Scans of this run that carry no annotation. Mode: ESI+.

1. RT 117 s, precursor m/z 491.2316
• [70.067 10]
• [120.080 9]
• [147.079 14]
• [182.048 43]
• [183.149 16]
• [199.074 12]
• [217.130 30]
• [218.134 12]
• [229.155 100]
• [244.128 56]
• [245.129 27]
• [263.073 18]
• [341.179 40]
• [342.183 11]

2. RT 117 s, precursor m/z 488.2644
• [70.066 19]
• [120.082 23]
• [147.074 24]
• [164.031 16]
• [171.080 16]
• [182.048 45]
• [217.133 53]
• [218.135 29]
• [227.099 19]
• [229.157 87]
• [230.158 16]
• [244.127 84]
• [245.133 28]
• [341.183 100]

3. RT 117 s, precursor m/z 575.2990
• [70.068 18]
• [187.107 13]
• [217.130 80]
• [226.120 36]
• [234.107 17]
• [244.134 18]
• [245.129 23]
• [246.131 21]
• [323.177 17]
• [328.155 11]
• [331.160 62]
• [359.162 15]
• [428.213 100]
• [429.214 26]

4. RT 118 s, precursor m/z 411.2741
• [70.066 8]
• [116.072 15]
• [171.150 12]
• [213.123 100]
• [214.126 10]

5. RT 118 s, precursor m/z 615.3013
• [129.104 7]
• [150.059 4]
• [181.096 4]
• [205.099 4]
• [209.091 5]
• [240.133 10]
• [247.110 100]
• [248.114 10]
• [249.108 3]
• [286.142 5]
• [351.164 12]
• [369.175 16]
• [370.178 3]
• [466.221 3]

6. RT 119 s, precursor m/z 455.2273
• [130.049 10]
• [139.045 10]
• [181.101 16]
• [195.074 11]
• [208.123 10]
• [213.090 10]
• [215.141 100]
• [216.138 27]
• [217.114 10]
• [223.134 10]
• [241.081 16]
• [314.167 10]
• [328.148 10]
• [377.185 12]

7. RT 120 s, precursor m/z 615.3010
• [129.101 14]
• [150.061 9]
• [209.094 11]
• [222.128 5]
• [227.103 5]
• [229.155 12]
• [240.120 7]
• [247.111 100]
• [248.120 5]
• [351.163 12]
• [369.174 18]
• [386.173 9]
• [387.179 6]
• [521.261 6]

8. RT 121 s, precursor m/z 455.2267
• [70.068 7]
• [84.047 7]
• [102.057 11]
• [110.071 6]
• [167.077 8]
• [187.109 6]
• [197.127 6]
• [210.123 5]
• [211.151 9]
• [213.093 8]
• [215.139 100]
• [216.147 11]
• [241.089 7]
• [245.117 12]

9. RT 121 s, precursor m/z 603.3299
• [136.077 9]
• [147.074 15]
• [148.079 9]
• [169.133 16]
• [197.131 12]
• [198.132 14]
• [233.131 17]
• [244.131 100]
• [245.124 11]
• [338.131 10]
• [341.809 7]
• [360.195 9]
• [361.200 8]
• [407.191 17]

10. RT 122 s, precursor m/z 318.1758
• [70.064 20]
• [110.070 17]
• [120.085 15]
• [125.078 18]
• [153.105 32]
• [154.105 17]
• [181.102 22]
• [217.132 18]
• [227.118 26]
• [244.165 46]
• [245.160 16]
• [255.109 27]
• [300.170 100]
• [301.176 24]

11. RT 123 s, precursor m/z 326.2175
• [70.065 25]
• [71.068 4]
• [86.097 22]
• [116.071 28]
• [146.023 3]
• [172.043 10]
• [183.147 41]
• [190.033 7]
• [207.104 4]
• [211.148 4]
• [213.124 100]
• [214.122 14]
• [215.128 7]
• [229.159 12]

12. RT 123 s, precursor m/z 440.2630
• [167.082 9]
• [171.076 13]
• [183.153 12]
• [184.107 14]
• [195.073 22]
• [196.059 24]
• [211.144 19]
• [212.103 100]
• [213.100 21]
• [229.156 33]
• [230.114 23]
• [325.191 15]
• [326.198 11]
• [327.164 36]

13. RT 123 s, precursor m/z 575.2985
• [116.085 19]
• [120.080 61]
• [195.105 18]
• [198.123 20]
• [199.128 18]
• [213.121 46]
• [215.128 25]
• [217.133 86]
• [226.118 45]
• [244.127 24]
• [245.129 37]
• [331.162 90]
• [428.216 100]
• [429.208 25]

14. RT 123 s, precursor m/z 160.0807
• [105.047 31]
• [115.054 48]
• [116.048 35]
• [117.059 54]
• [118.063 100]
• [119.068 30]
• [130.074 29]
• [142.068 67]

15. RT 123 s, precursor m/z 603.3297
• [70.068 5]
• [136.076 14]
• [147.076 13]
• [169.132 15]
• [197.127 19]
• [227.098 7]
• [233.128 16]
• [244.130 100]
• [245.130 19]
• [261.125 8]
• [286.169 6]
• [360.194 11]
• [407.193 8]
• [457.241 6]

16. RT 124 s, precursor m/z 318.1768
• [70.066 26]
• [84.084 9]
• [120.081 16]
• [125.073 19]
• [130.086 12]
• [147.114 10]
• [153.100 11]
• [181.098 13]
• [217.133 10]
• [227.118 31]
• [244.168 19]
• [255.113 10]
• [300.172 100]
• [301.175 9]

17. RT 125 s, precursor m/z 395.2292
• [110.072 59]
• [155.094 100]
• [181.102 13]
• [208.107 18]
• [221.103 18]
• [245.113 37]
• [249.097 36]
• [250.101 20]
• [266.127 56]
• [267.130 13]
• [276.151 17]
• [321.200 13]
• [345.168 14]
• [363.181 16]

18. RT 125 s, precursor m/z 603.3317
• [136.075 6]
• [147.076 10]
• [169.134 15]
• [197.129 22]
• [227.101 6]
• [233.130 11]
• [244.130 100]
• [245.134 14]
• [261.127 8]
• [326.166 4]
• [342.186 4]
• [360.191 5]
• [407.191 11]
• [504.241 5]

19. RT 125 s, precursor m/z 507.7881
• [110.074 30]
• [181.103 21]
• [208.108 30]
• [217.119 100]
• [246.133 25]
• [266.125 50]
• [314.173 78]
• [318.161 23]
• [328.191 46]
• [345.169 39]
• [346.155 27]
• [363.179 44]
• [473.225 27]
• [474.218 23]

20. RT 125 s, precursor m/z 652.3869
• [181.093 6]
• [208.109 12]
• [209.095 7]
• [217.118 32]
• [226.118 10]
• [276.172 10]
• [314.171 100]
• [315.176 20]
• [321.191 9]
• [322.177 13]
• [339.204 22]
• [427.251 5]
• [634.356 13]
• [635.357 6]

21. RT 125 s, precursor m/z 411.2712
• [70.069 7]
• [72.076 4]
• [116.070 11]
• [141.073 4]
• [151.049 4]
• [169.131 6]
• [171.148 8]
• [172.154 5]
• [198.122 4]
• [212.189 4]
• [213.125 100]
• [214.124 16]
• [235.077 5]
• [290.140 4]

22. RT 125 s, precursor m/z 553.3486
• [70.068 9]
• [147.075 12]
• [183.149 13]
• [185.092 5]
• [211.145 24]
• [213.088 5]
• [217.118 7]
• [227.099 8]
• [229.151 13]
• [235.080 5]
• [241.156 5]
• [244.129 100]
• [245.131 14]
• [327.168 5]

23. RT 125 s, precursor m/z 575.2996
• [120.078 20]
• [198.124 17]
• [201.130 17]
• [217.135 100]
• [226.118 41]
• [229.153 41]
• [230.114 23]
• [234.106 16]
• [244.132 19]
• [245.130 69]
• [314.138 20]
• [331.161 42]
• [428.211 70]
• [429.217 32]

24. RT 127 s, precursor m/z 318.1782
• [70.065 14]
• [84.079 13]
• [102.093 10]
• [125.073 16]
• [153.102 31]
• [181.096 11]
• [226.146 12]
• [227.119 54]
• [244.166 27]
• [254.128 10]
• [255.117 19]
• [283.133 10]
• [300.174 100]
• [301.177 13]

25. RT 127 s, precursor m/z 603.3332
• [136.077 6]
• [147.077 7]
• [169.134 9]
• [197.130 21]
• [227.102 4]
• [233.131 6]
• [244.131 100]
• [245.130 13]
• [261.125 7]
• [360.191 4]
• [407.194 9]
• [504.244 3]

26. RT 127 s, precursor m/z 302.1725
• [70.067 32]
• [84.042 11]
• [126.056 21]
• [130.054 19]
• [136.075 47]
• [147.077 22]
• [148.071 13]
• [169.133 100]
• [170.136 11]
• [197.130 64]
• [227.106 19]
• [233.130 54]
• [234.132 18]
• [244.128 18]

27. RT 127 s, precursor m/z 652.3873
• [208.107 17]
• [209.096 8]
• [211.142 6]
• [217.120 38]
• [226.119 6]
• [276.170 9]
• [314.172 100]
• [315.175 13]
• [321.193 12]
• [322.176 18]
• [339.202 22]
• [436.256 5]
• [634.357 14]
• [635.362 5]

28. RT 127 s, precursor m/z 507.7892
• [110.071 14]
• [191.082 13]
• [217.120 100]
• [246.121 13]
• [266.127 26]
• [296.166 13]
• [314.172 56]
• [315.176 13]
• [328.183 16]
• [346.156 15]
• [363.174 22]
• [473.222 21]
• [474.208 21]
• [476.262 13]

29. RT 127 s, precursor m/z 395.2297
• [70.065 12]
• [110.075 47]
• [111.076 11]
• [155.092 42]
• [208.123 10]
• [217.119 26]
• [221.104 12]
• [236.128 10]
• [248.112 10]
• [249.097 33]
• [266.128 100]
• [267.131 14]
• [300.140 10]
• [345.171 18]

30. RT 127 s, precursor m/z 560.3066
• [86.096 4]
• [169.099 3]
• [185.089 4]
• [203.104 26]
• [217.120 100]
• [218.121 13]
• [231.098 43]
• [245.115 9]
• [330.198 3]
• [344.181 4]

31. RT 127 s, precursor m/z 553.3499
• [130.049 4]
• [147.079 6]
• [183.152 10]
• [211.143 24]
• [212.107 8]
• [213.128 7]
• [227.110 5]
• [229.155 13]
• [244.130 100]
• [245.131 10]
• [293.210 4]
• [310.206 6]
• [326.163 5]
• [327.159 5]

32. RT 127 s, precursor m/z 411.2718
• [110.068 5]
• [111.069 6]
• [112.113 6]
• [116.070 17]
• [137.083 7]
• [169.181 5]
• [171.145 10]
• [185.109 6]
• [199.119 6]
• [213.126 100]
• [214.128 21]
• [309.183 6]
• [311.181 6]
• [368.203 7]

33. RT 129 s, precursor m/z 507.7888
• [110.073 21]
• [155.093 23]
• [181.097 16]
• [191.083 18]
• [217.119 100]
• [249.100 14]
• [266.123 39]
• [314.170 64]
• [345.166 19]
• [346.154 31]
• [363.177 46]
• [473.227 15]
• [474.210 30]
• [491.230 22]

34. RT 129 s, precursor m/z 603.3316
• [70.066 5]
• [136.078 11]
• [147.074 21]
• [169.134 16]
• [197.127 21]
• [227.104 10]
• [233.128 13]
• [244.130 100]
• [245.130 8]
• [261.124 8]
• [342.182 5]
• [360.190 9]
• [407.190 12]
• [505.244 7]

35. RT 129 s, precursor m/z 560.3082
• [70.067 6]
• [86.097 4]
• [185.092 5]
• [203.102 23]
• [217.119 100]
• [218.121 7]
• [231.097 52]
• [232.104 5]
• [245.113 6]
• [330.202 4]

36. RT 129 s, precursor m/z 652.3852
• [86.097 7]
• [181.100 7]
• [183.146 6]
• [208.107 22]
• [211.145 7]
• [217.118 48]
• [226.123 9]
• [276.172 10]
• [296.163 6]
• [314.172 100]
• [315.175 21]
• [322.174 8]
• [339.202 18]
• [634.352 14]

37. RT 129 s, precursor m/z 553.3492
• [70.065 5]
• [126.053 5]
• [147.075 27]
• [148.077 4]
• [183.149 18]
• [211.144 28]
• [212.106 17]
• [213.095 7]
• [227.105 11]
• [229.155 5]
• [244.130 100]
• [245.130 13]
• [310.207 5]
• [327.164 19]

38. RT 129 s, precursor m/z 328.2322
• [70.067 58]
• [86.097 14]
• [115.089 6]
• [146.031 6]
• [167.164 8]
• [181.094 11]
• [183.148 29]
• [208.109 6]
• [211.141 9]
• [213.120 12]
• [215.138 26]
• [229.155 100]
• [276.169 6]
• [322.175 11]

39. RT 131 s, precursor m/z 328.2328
• [70.068 12]
• [126.060 7]
• [173.092 5]
• [183.149 17]
• [191.038 11]
• [198.140 6]
• [207.107 8]
• [213.126 9]
• [215.140 74]
• [216.144 13]
• [226.132 7]
• [229.154 100]
• [230.151 9]
• [276.169 5]

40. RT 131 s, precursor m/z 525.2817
• [70.064 4]
• [86.099 4]
• [130.053 5]
• [147.076 15]
• [148.079 5]
• [217.119 5]
• [226.122 4]
• [227.104 17]
• [244.131 100]
• [245.128 14]
• [246.132 5]
• [314.170 6]
• [523.207 4]

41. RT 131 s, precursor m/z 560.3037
• [86.097 23]
• [147.073 15]
• [169.105 16]
• [211.113 23]
• [213.105 20]
• [217.120 86]
• [218.119 36]
• [229.152 19]
• [231.095 58]
• [244.132 17]
• [245.116 100]
• [246.125 19]
• [263.137 20]
• [316.161 20]

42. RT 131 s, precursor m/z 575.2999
• [115.087 15]
• [120.083 34]
• [183.142 15]
• [198.128 19]
• [213.114 12]
• [217.132 67]
• [226.119 43]
• [234.107 21]
• [245.128 51]
• [314.143 12]
• [331.164 53]
• [428.210 100]
• [429.210 15]
• [575.305 30]

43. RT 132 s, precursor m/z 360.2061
• [70.067 13]
• [120.089 11]
• [121.087 6]
• [145.054 7]
• [165.094 6]
• [185.115 6]
• [201.116 6]
• [213.026 7]
• [215.133 6]
• [216.088 6]
• [229.153 100]
• [247.117 11]
• [248.130 8]
• [261.133 6]

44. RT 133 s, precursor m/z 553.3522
• [147.078 12]
• [169.134 4]
• [183.151 11]
• [211.146 21]
• [227.105 5]
• [244.131 100]
• [245.134 11]
• [310.213 4]
• [343.199 4]

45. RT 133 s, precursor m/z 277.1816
• [70.068 100]
• [84.044 28]
• [86.096 42]
• [98.060 38]
• [130.049 28]
• [147.076 59]
• [165.137 19]
• [169.134 91]
• [183.149 92]
• [197.126 21]
• [211.145 85]
• [227.101 31]
• [244.133 29]
• [264.207 20]

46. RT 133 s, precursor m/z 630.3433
• [129.103 5]
• [130.049 6]
• [147.078 10]
• [227.101 10]
• [229.154 4]
• [231.146 3]
• [244.131 100]
• [245.135 9]
• [369.186 9]
• [387.205 8]
• [391.203 6]
• [484.258 3]

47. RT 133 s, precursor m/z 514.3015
• [155.083 32]
• [159.074 27]
• [169.135 23]
• [187.072 16]
• [197.129 17]
• [243.133 34]
• [244.136 16]
• [256.129 16]
• [284.123 100]
• [285.130 15]
• [302.132 12]
• [383.194 24]
• [415.218 67]
• [416.231 15]

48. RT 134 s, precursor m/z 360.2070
• [70.067 22]
• [102.058 4]
• [104.056 19]
• [116.072 5]
• [159.049 5]
• [162.102 5]
• [166.062 4]
• [176.074 5]
• [183.155 4]
• [210.087 5]
• [213.128 4]
• [217.135 4]
• [229.155 100]
• [230.165 12]

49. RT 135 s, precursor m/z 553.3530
• [70.067 4]
• [147.077 11]
• [169.134 3]
• [183.150 11]
• [211.145 21]
• [227.104 6]
• [244.131 100]
• [245.133 12]
• [310.215 4]
• [343.201 3]

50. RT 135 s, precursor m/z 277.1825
• [70.066 57]
• [84.047 9]
• [86.098 41]
• [98.062 21]
• [130.051 37]
• [147.074 24]
• [165.141 13]
• [169.132 38]
• [170.140 11]
• [183.148 100]
• [197.129 19]
• [211.146 50]
• [227.102 44]
• [244.130 21]

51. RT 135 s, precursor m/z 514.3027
• [155.082 29]
• [169.136 16]
• [187.074 15]
• [197.130 31]
• [229.154 15]
• [243.133 37]
• [254.151 15]
• [256.130 13]
• [261.146 16]
• [284.123 87]
• [285.126 18]
• [383.191 14]
• [415.218 100]
• [416.219 20]

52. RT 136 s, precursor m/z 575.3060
• [70.068 13]
• [120.081 17]
• [198.122 11]
• [216.096 12]
• [217.133 51]
• [226.120 21]
• [234.109 9]
• [245.128 47]
• [246.134 22]
• [314.137 18]
• [331.160 53]
• [342.178 13]
• [428.212 100]
• [429.215 24]

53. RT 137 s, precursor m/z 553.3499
• [86.097 8]
• [147.078 11]
• [183.150 23]
• [211.145 30]
• [212.137 8]
• [213.123 13]
• [229.157 29]
• [230.119 10]
• [244.130 100]
• [245.122 16]
• [310.215 6]
• [325.192 6]
• [343.200 7]
• [440.251 8]

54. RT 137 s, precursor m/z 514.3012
• [70.067 15]
• [155.082 56]
• [169.135 20]
• [187.073 40]
• [197.126 15]
• [226.125 16]
• [229.158 41]
• [243.131 41]
• [254.149 23]
• [284.122 100]
• [302.130 22]
• [383.199 18]
• [415.220 88]
• [416.225 27]

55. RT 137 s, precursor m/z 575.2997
• [120.082 26]
• [216.096 12]
• [217.134 75]
• [226.120 23]
• [227.123 12]
• [234.110 16]
• [245.127 50]
• [246.130 9]
• [323.175 12]
• [331.162 77]
• [332.166 17]
• [428.210 100]
• [429.220 25]
• [470.234 10]

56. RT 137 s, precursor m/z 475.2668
• [70.067 28]
• [116.070 28]
• [136.077 50]
• [169.135 32]
• [170.139 12]
• [171.077 10]
• [197.127 62]
• [229.155 12]
• [233.126 100]
• [261.126 63]
• [262.117 17]
• [279.135 24]
• [360.192 12]
• [376.182 37]

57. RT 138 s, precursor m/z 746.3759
• [129.102 10]
• [147.106 8]
• [155.081 8]
• [217.134 40]
• [226.156 17]
• [244.166 100]
• [245.168 14]
• [246.167 9]
• [259.075 30]
• [356.128 13]
• [488.284 15]
• [503.190 14]
• [682.353 41]
• [683.357 13]

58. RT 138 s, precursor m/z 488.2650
• [70.068 22]
• [120.081 34]
• [130.051 10]
• [147.077 29]
• [195.110 9]
• [201.121 11]
• [217.132 80]
• [218.134 12]
• [227.101 14]
• [233.126 15]
• [244.131 100]
• [245.127 65]
• [341.182 90]
• [342.181 30]

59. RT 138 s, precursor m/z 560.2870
• [70.068 4]
• [120.081 4]
• [141.104 11]
• [169.098 40]
• [217.132 8]
• [245.115 100]
• [246.117 10]
• [298.151 5]
• [316.160 7]
• [392.176 10]

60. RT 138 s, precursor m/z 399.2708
• [70.067 8]
• [143.119 37]
• [152.148 5]
• [167.082 6]
• [183.151 21]
• [215.143 7]
• [217.132 7]
• [229.156 100]
• [230.156 30]
• [235.117 6]
• [255.111 5]
• [266.121 8]
• [273.134 8]
• [376.691 7]

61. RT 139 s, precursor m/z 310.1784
• [70.064 34]
• [84.086 15]
• [96.045 14]
• [104.050 17]
• [120.082 20]
• [121.073 16]
• [147.116 49]
• [181.099 28]
• [217.137 47]
• [226.159 17]
• [236.135 13]
• [244.165 100]
• [245.141 21]
• [300.160 16]

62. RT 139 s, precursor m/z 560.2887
• [120.082 3]
• [141.103 14]
• [169.097 31]
• [217.132 8]
• [245.115 100]
• [246.118 7]
• [298.155 4]
• [316.168 6]
• [392.182 8]
• [489.239 3]

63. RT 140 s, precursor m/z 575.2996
• [70.068 16]
• [120.081 16]
• [195.112 11]
• [216.097 21]
• [217.130 100]
• [218.146 12]
• [226.119 34]
• [245.129 58]
• [331.161 33]
• [332.147 11]
• [377.197 11]
• [428.214 80]
• [429.215 10]
• [558.255 12]

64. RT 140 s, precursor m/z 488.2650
• [70.067 10]
• [120.081 37]
• [147.078 26]
• [195.112 19]
• [211.143 13]
• [215.141 7]
• [217.136 60]
• [218.138 8]
• [233.130 9]
• [244.131 100]
• [245.129 34]
• [279.133 6]
• [341.181 71]
• [342.179 16]

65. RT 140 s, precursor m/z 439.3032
• [70.068 16]
• [86.096 16]
• [98.069 12]
• [126.053 12]
• [183.150 100]
• [184.154 9]
• [200.141 10]
• [211.146 69]
• [213.127 33]
• [229.153 51]
• [306.209 8]
• [324.235 9]
• [326.208 64]
• [327.216 10]

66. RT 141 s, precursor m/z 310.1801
• [70.067 45]
• [84.078 14]
• [104.055 15]
• [120.082 25]
• [125.068 12]
• [130.086 26]
• [147.113 45]
• [181.099 13]
• [217.136 46]
• [226.152 20]
• [244.168 100]
• [245.165 20]
• [300.178 15]
• [301.173 11]

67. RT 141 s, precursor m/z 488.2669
• [120.082 35]
• [126.058 9]
• [130.052 10]
• [147.077 17]
• [183.152 20]
• [211.148 15]
• [217.135 93]
• [227.113 9]
• [233.132 13]
• [244.130 77]
• [245.128 57]
• [261.128 11]
• [341.180 100]
• [342.185 18]

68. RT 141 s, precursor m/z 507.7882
• [70.067 32]
• [208.111 20]
• [217.119 100]
• [227.115 29]
• [237.111 26]
• [245.106 45]
• [247.122 26]
• [255.117 21]
• [266.128 45]
• [295.152 23]
• [314.173 53]
• [328.157 31]
• [363.175 22]
• [474.198 31]

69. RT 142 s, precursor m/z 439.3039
• [70.068 8]
• [116.071 10]
• [126.053 9]
• [173.075 6]
• [181.133 7]
• [183.148 100]
• [184.151 16]
• [211.145 44]
• [212.146 11]
• [213.122 27]
• [214.132 10]
• [229.156 65]
• [230.156 14]
• [326.208 31]

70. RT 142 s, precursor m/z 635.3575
• [86.097 9]
• [147.073 6]
• [167.113 7]
• [183.150 6]
• [213.125 5]
• [217.122 45]
• [218.119 6]
• [294.185 6]
• [296.166 17]
• [314.170 100]
• [315.175 20]
• [316.186 4]
• [341.182 15]
• [419.235 9]

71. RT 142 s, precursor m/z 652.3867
• [181.097 11]
• [199.110 6]
• [208.106 17]
• [209.098 7]
• [217.119 31]
• [244.135 10]
• [276.173 12]
• [314.173 100]
• [315.175 18]
• [321.193 9]
• [322.179 15]
• [339.205 14]
• [427.256 8]
• [634.351 10]

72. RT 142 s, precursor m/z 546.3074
• [116.072 4]
• [136.074 5]
• [143.119 7]
• [171.110 7]
• [233.129 100]
• [234.131 5]
• [260.166 5]
• [261.125 55]
• [262.127 6]
• [268.170 10]
• [279.136 14]
• [280.145 4]
• [376.184 17]
• [377.189 4]

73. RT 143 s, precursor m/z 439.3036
• [70.070 6]
• [86.095 5]
• [116.077 9]
• [130.049 5]
• [138.115 5]
• [183.149 82]
• [184.157 6]
• [211.145 72]
• [213.128 10]
• [229.155 100]
• [231.158 5]
• [326.208 42]
• [327.211 20]
• [336.129 5]

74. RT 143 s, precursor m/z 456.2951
• [115.086 27]
• [169.134 36]
• [197.129 30]
• [198.126 34]
• [226.121 66]
• [242.153 56]
• [243.136 42]
• [244.133 20]
• [260.163 35]
• [263.139 37]
• [340.193 22]
• [357.213 100]
• [358.219 34]
• [360.198 17]

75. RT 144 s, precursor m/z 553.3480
• [167.083 19]
• [183.151 14]
• [184.112 8]
• [211.147 18]
• [212.102 37]
• [229.156 100]
• [230.149 20]
• [245.120 7]
• [308.156 10]
• [309.147 13]
• [325.184 26]
• [326.192 11]
• [343.191 11]
• [440.246 14]

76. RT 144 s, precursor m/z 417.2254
• [70.065 18]
• [84.080 7]
• [101.023 10]
• [116.072 13]
• [120.078 12]
• [127.088 51]
• [155.080 100]
• [210.105 8]
• [216.124 23]
• [244.167 13]
• [245.154 9]
• [263.138 9]
• [274.158 19]
• [302.152 7]

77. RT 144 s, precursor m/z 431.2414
• [116.073 28]
• [120.084 28]
• [141.101 31]
• [147.111 31]
• [159.087 15]
• [169.095 85]
• [216.137 15]
• [217.133 75]
• [226.149 18]
• [244.165 100]
• [245.127 52]
• [246.137 21]
• [263.145 50]
• [316.162 19]

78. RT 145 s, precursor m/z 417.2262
• [70.066 12]
• [71.070 5]
• [120.083 22]
• [127.089 83]
• [128.090 7]
• [155.082 100]
• [156.086 7]
• [202.114 9]
• [213.081 6]
• [217.134 5]
• [245.136 8]
• [263.134 13]
• [274.150 6]
• [302.150 8]

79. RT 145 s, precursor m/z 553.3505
• [183.150 10]
• [184.112 11]
• [195.078 8]
• [211.144 19]
• [212.104 34]
• [213.106 8]
• [229.153 100]
• [267.135 7]
• [309.146 17]
• [325.189 16]
• [326.174 8]
• [343.199 9]
• [423.229 8]
• [440.247 24]

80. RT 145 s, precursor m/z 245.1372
• [98.064 10]
• [103.057 16]
• [112.025 29]
• [118.069 13]
• [120.083 33]
• [126.046 16]
• [137.068 16]
• [153.059 12]
• [154.074 100]
• [155.073 14]
• [160.071 13]
• [167.067 11]
• [172.112 21]
• [222.022 12]

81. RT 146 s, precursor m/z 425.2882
• [70.067 17]
• [72.082 11]
• [86.096 13]
• [116.069 25]
• [169.134 87]
• [170.061 10]
• [183.149 90]
• [184.154 12]
• [197.129 60]
• [198.133 9]
• [211.146 100]
• [215.139 16]
• [229.154 11]
• [310.215 10]

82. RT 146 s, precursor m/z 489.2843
• [86.097 16]
• [116.071 19]
• [136.075 29]
• [183.150 43]
• [211.144 78]
• [212.140 10]
• [233.128 100]
• [234.133 12]
• [245.128 15]
• [261.121 65]
• [262.123 12]
• [263.141 20]
• [279.132 54]
• [376.189 14]

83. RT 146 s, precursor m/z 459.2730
• [116.075 8]
• [169.131 43]
• [197.131 18]
• [198.127 9]
• [226.129 8]
• [229.119 20]
• [235.116 10]
• [260.176 10]
• [263.139 100]
• [264.140 12]
• [328.726 7]
• [360.190 62]
• [361.194 16]
• [429.689 8]

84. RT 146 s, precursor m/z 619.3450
• [104.054 9]
• [147.111 15]
• [201.106 7]
• [226.128 9]
• [228.807 7]
• [229.092 9]
• [241.820 7]
• [244.164 100]
• [245.152 11]
• [358.159 7]
• [360.182 7]
• [376.168 33]
• [391.242 8]
• [392.227 10]

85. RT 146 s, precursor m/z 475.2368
• [70.065 7]
• [98.060 3]
• [153.061 3]
• [159.062 4]
• [171.076 22]
• [178.098 3]
• [217.123 4]
• [219.080 19]
• [229.156 100]
• [230.076 4]
• [230.160 7]
• [247.082 3]
• [441.716 4]
• [469.717 3]

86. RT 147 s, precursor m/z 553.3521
• [167.084 7]
• [183.149 11]
• [184.110 9]
• [195.076 7]
• [211.146 15]
• [212.104 31]
• [229.156 100]
• [230.160 9]
• [308.162 9]
• [309.147 17]
• [325.188 18]
• [326.177 8]
• [343.199 8]
• [440.250 19]

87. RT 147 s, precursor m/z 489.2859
• [70.066 12]
• [116.070 12]
• [136.077 55]
• [183.150 58]
• [211.145 67]
• [212.151 8]
• [233.128 100]
• [234.133 11]
• [261.123 68]
• [262.126 14]
• [263.136 27]
• [279.134 41]
• [374.203 11]
• [376.188 15]

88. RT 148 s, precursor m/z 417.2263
• [70.065 4]
• [113.074 4]
• [116.072 17]
• [120.081 11]
• [127.087 90]
• [128.089 7]
• [155.081 100]
• [214.106 4]
• [217.131 5]
• [218.135 6]
• [229.147 4]
• [244.165 9]
• [274.150 7]
• [275.157 4]

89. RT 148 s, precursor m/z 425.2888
• [72.080 4]
• [86.097 6]
• [116.075 5]
• [126.055 6]
• [169.133 47]
• [183.149 39]
• [184.154 7]
• [197.130 41]
• [198.128 5]
• [211.144 100]
• [215.141 15]
• [289.004 5]
• [310.210 7]
• [312.199 5]

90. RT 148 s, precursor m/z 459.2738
• [70.069 7]
• [115.089 10]
• [126.055 14]
• [169.135 43]
• [195.115 11]
• [197.130 19]
• [199.104 9]
• [229.154 6]
• [263.139 100]
• [264.137 14]
• [292.130 6]
• [348.191 7]
• [360.192 96]
• [361.191 15]

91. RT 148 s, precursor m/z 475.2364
• [127.052 8]
• [132.081 7]
• [153.065 6]
• [159.095 12]
• [171.081 8]
• [172.082 7]
• [173.117 7]
• [217.135 8]
• [219.088 10]
• [220.079 7]
• [229.154 100]
• [230.156 24]
• [246.091 7]
• [384.687 7]

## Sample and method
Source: Pseudomonas aeruginosa
Mass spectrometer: microTOF LC
Sample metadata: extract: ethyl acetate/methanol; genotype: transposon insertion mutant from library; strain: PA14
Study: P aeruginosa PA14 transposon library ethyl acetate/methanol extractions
